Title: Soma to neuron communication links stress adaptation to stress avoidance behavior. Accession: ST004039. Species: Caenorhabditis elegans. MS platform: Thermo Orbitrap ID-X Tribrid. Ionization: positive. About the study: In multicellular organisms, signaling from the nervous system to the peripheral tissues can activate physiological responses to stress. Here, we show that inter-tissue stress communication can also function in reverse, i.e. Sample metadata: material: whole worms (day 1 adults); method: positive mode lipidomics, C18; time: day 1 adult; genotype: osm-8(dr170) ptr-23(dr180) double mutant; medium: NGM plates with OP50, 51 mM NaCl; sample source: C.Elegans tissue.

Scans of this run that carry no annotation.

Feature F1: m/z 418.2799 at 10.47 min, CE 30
peaks <- data.frame(mz = c(53.9600, 64.0471, 64.0581, 68.0823, 73.8824, 74.0444, 80.9723, 82.1028, 111.9816, 198.8429, 232.7758, 238.2522, 282.1484, 297.8021, 319.2065, 376.7629, 378.1607, 390.7859),
  intensity = c(83, 80, 100, 83, 83, 85, 96, 85, 94, 79, 78, 78, 86, 88, 91, 84, 89, 78))

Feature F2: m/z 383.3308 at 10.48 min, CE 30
peaks <- data.frame(mz = c(52.3895, 52.3928, 91.6182, 101.0092, 107.8389, 110.4976, 113.1970, 159.6345, 383.3302),
  intensity = c(30, 33, 30, 33, 29, 28, 32, 29, 100))

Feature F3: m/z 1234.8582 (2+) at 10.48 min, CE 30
peaks <- data.frame(mz = c(311.3774, 365.5873, 647.4990, 648.5092, 738.5991, 771.4932, 772.5128, 830.5616, 831.5707, 1222.5144),
  intensity = c(14, 17, 100, 37, 16, 58, 15, 87, 26, 16))

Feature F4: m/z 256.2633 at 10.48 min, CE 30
peaks <- data.frame(mz = c(65.5008, 78.5156, 83.3341, 86.7165, 96.7352, 108.5018, 111.0436, 129.4548, 145.5972, 196.5109, 256.2636),
  intensity = c(16, 17, 17, 19, 17, 16, 26, 16, 17, 16, 100))

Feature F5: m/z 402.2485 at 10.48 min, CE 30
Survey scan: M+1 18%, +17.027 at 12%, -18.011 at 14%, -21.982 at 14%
peaks <- data.frame(mz = c(52.1782, 82.9046, 108.8201, 115.7141, 146.4264, 186.7697, 207.6074, 373.0024),
  intensity = c(84, 83, 87, 85, 99, 96, 100, 85))

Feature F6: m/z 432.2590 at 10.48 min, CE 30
peaks <- data.frame(mz = c(88.1119, 91.9908, 131.8406, 246.8010, 259.7783, 334.1313),
  intensity = c(100, 47, 59, 59, 57, 58))

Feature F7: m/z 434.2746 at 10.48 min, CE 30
peaks <- data.frame(mz = c(54.4256, 56.3253, 73.3430, 86.1733, 125.1617, 133.4142, 260.8120, 294.0818),
  intensity = c(93, 88, 93, 84, 82, 100, 81, 78))

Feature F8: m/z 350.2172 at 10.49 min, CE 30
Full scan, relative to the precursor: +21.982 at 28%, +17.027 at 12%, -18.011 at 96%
peaks <- data.frame(mz = c(53.4356, 76.5224, 231.3763, 234.0922),
  intensity = c(74, 99, 85, 100))

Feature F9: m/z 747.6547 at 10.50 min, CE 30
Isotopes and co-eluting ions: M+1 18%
peaks <- data.frame(mz = c(113.0591, 167.1772, 184.0735, 185.0750, 461.8085, 590.1847),
  intensity = c(61, 35, 100, 35, 40, 40))

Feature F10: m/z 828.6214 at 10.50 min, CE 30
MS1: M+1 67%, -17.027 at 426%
peaks <- data.frame(mz = c(184.0731, 645.4858, 770.5714),
  intensity = c(100, 2, 5))

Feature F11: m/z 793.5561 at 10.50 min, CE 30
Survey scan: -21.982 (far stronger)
peaks <- data.frame(mz = c(86.0963, 146.9817, 184.0731, 588.5071, 609.4869, 610.4880, 734.4813, 793.5521),
  intensity = c(9, 26, 100, 5, 5, 15, 7, 5))

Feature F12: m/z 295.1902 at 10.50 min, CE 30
peaks <- data.frame(mz = c(60.1517, 60.5470, 123.0804),
  intensity = c(75, 69, 100))
